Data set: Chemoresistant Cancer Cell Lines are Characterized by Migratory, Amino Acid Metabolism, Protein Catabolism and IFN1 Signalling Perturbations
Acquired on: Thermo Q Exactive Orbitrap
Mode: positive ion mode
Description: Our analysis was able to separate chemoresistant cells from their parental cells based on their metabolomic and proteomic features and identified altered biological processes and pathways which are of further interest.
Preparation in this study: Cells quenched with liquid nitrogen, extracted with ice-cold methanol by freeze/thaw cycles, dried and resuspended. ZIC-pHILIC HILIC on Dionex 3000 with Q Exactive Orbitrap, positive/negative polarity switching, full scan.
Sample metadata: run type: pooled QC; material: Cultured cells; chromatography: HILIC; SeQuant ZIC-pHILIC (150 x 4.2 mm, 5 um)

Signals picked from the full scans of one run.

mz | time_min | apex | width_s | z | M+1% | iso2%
130.040 | 15.02 | 3.4e6 | 11 | - | - | -
147.121 | 15.02 | 3.3e6 | 12 | - | - | -
452.028 | 15.02 | 2.8e6 | 5 | - | - | -
359.091 | 15.02 | 2.6e6 | 9 | - | - | -
484.827 | 15.02 | 2.3e6 | 15 | - | - | -
540.789 | 15.02 | 2.3e6 | 15 | - | - | -
270.981 | 15.02 | 2.1e6 | 15 | - | - | -
184.046 | 15.02 | 2.1e6 | 12 | - | - | -
477.006 | 15.02 | 1.6e6 | 6 | - | - | -
394.069 | 15.02 | 1.6e6 | 7 | - | - | -
130.087 | 15.02 | 1.4e6 | 8 | - | - | -
337.109 | 15.02 | 1.4e6 | 13 | - | - | -
310.952 | 15.02 | 1.2e6 | 13 | - | - | -
176.048 | 15.02 | 1.1e6 | 10 | - | - | -
613.891 | 15.02 | 8.9e5 | 7 | - | - | -
147.092 | 15.04 | 5.2e6 | 14 | - | - | -
360.075 | 15.04 | 4.3e6 | 9 | - | - | -
251.980 | 15.04 | 4.2e6 | 12 | - | - | -
152.032 | 15.04 | 3.7e6 | 11 | - | - | -
497.975 | 15.04 | 2.4e6 | 10 | - | - | -
130.034 | 15.04 | 2.3e6 | 5 | - | - | -
509.987 | 15.04 | 2.3e6 | 11 | - | - | -
555.933 | 15.04 | 2.2e6 | 8 | - | - | -
569.942 | 15.04 | 2.0e6 | 10 | - | - | -
557.930 | 15.04 | 1.6e6 | 11 | - | - | -
511.984 | 15.04 | 1.5e6 | 10 | - | - | -
154.074 | 15.04 | 1.5e6 | 13 | - | - | -
685.858 | 15.04 | 1.1e6 | 5 | - | - | -
440.016 | 15.05 | 3.7e6 | 8 | - | - | -
130.069 | 15.05 | 3.3e6 | 5 | - | - | -
383.041 | 15.05 | 2.6e6 | 9 | - | - | -
338.094 | 15.05 | 2.2e6 | 8 | - | - | -
567.945 | 15.05 | 1.8e6 | 9 | - | - | -
621.713 | 15.05 | 1.2e6 | 14 | - | - | -
184.140 | 15.05 | 1.2e6 | 4 | - | - | -
538.792 | 15.05 | 1.1e6 | 14 | - | - | -
550.108 | 15.05 | 9.6e5 | 5 | - | - | -
170.043 | 15.07 | 4.9e6 | 9 | - | - | -
130.061 | 15.07 | 3.5e6 | 13 | - | - | -
147.032 | 15.07 | 2.8e6 | 7 | - | - | -
147.126 | 15.07 | 2.7e6 | 12 | - | - | -
520.940 | 15.07 | 2.3e6 | 8 | - | - | -
507.794 | 15.07 | 2.2e6 | 12 | - | - | -
339.078 | 15.07 | 1.6e6 | 8 | - | - | -
499.972 | 15.07 | 1.5e6 | 8 | - | - | -
573.073 | 15.07 | 9.4e5 | 5 | - | - | -
331.920 | 15.08 | 5.3e6 | 13 | - | - | -
505.797 | 15.08 | 3.5e6 | 12 | - | - | -
361.059 | 15.08 | 2.7e6 | 9 | - | - | -
147.054 | 15.08 | 2.2e6 | 10 | - | - | -
391.877 | 15.08 | 2.0e6 | 11 | - | - | -
462.982 | 15.08 | 1.9e6 | 10 | - | - | -
623.710 | 15.08 | 1.7e6 | 13 | - | - | -
561.757 | 15.08 | 1.4e6 | 9 | - | - | -
147.101 | 15.08 | 1.3e6 | 10 | - | - | -
578.899 | 15.08 | 1.2e6 | 8 | - | - | -
413.905 | 15.08 | 1.0e6 | 6 | - | - | -
440.999 | 15.08 | 9.8e5 | 5 | - | - | -
580.896 | 15.08 | 9.7e5 | 5 | - | - | -
389.879 | 15.10 | 5.1e6 | 12 | - | - | -
147.096 | 15.10 | 3.7e6 | 5 | - | - | -
449.835 | 15.10 | 2.7e6 | 14 | - | - | -
130.041 | 15.10 | 2.5e6 | 8 | - | - | -
311.957 | 15.10 | 2.3e6 | 12 | - | - | -
405.023 | 15.10 | 2.2e6 | 8 | - | - | -
503.799 | 15.10 | 2.1e6 | 15 | - | - | -
310.113 | 15.10 | 1.1e6 | 13 | - | - | -
149.058 | 15.10 | 9.5e5 | 7 | - | - | -
369.916 | 15.10 | 9.1e5 | 10 | - | - | -
148.048 | 15.11 | 1.7e6 | 9 | - | - | -
130.066 | 15.11 | 1.5e6 | 4 | - | - | -
184.100 | 15.11 | 1.5e6 | 7 | - | - | -
148.051 | 15.11 | 1.4e6 | 5 | - | - | -
567.748 | 15.11 | 9.0e5 | 5 | - | - | -
333.918 | 15.11 | 8.3e5 | 9 | - | - | -
563.755 | 15.13 | 2.7e6 | 13 | - | - | -
565.751 | 15.13 | 2.0e6 | 12 | - | - | -
253.999 | 15.13 | 1.5e6 | 12 | - | - | -
228.022 | 15.14 | 1.2e6 | 11 | - | - | -
367.897 | 15.14 | 8.9e5 | 6 | - | - | -
192.138 | 15.16 | 4.7e6 | 10 | 1 | 16 | -
144.066 | 15.16 | 3.7e6 | 10 | - | - | -
206.041 | 15.16 | 2.3e6 | 9 | - | - | -
191.977 | 15.16 | 9.7e5 | 10 | - | - | -
285.981 | 15.17 | 9.6e5 | 12 | - | - | -
398.325 | 15.19 | 4.0e6 | 10 | 2 | 55 | -
116.071 | 15.19 | 1.7e6 | 12 | - | - | -
244.202 | 15.19 | 1.6e6 | 7 | - | - | -
409.316 | 15.19 | 1.5e6 | 7 | 2 | 41 | -
234.025 | 15.20 | 3.1e6 | 11 | - | - | -
265.886 | 15.20 | 9.5e5 | 11 | - | - | -
596.663 | 15.20 | 8.6e5 | 29 | - | - | -
652.052 | 15.22 | 1.8e6 | 15 | - | - | -
216.015 | 15.22 | 1.5e6 | 9 | - | - | -
534.792 | 15.22 | 1.2e6 | 18 | - | - | -
335.948 | 15.22 | 1.1e6 | 10 | - | - | -
122.081 | 15.23 | 3.7e6 | 15 | - | - | -
362.241 | 15.23 | 2.4e6 | 18 | 2 | 57 | -
354.877 | 15.23 | 2.0e6 | 13 | - | - | -
237.996 | 15.23 | 1.6e6 | 9 | - | - | -
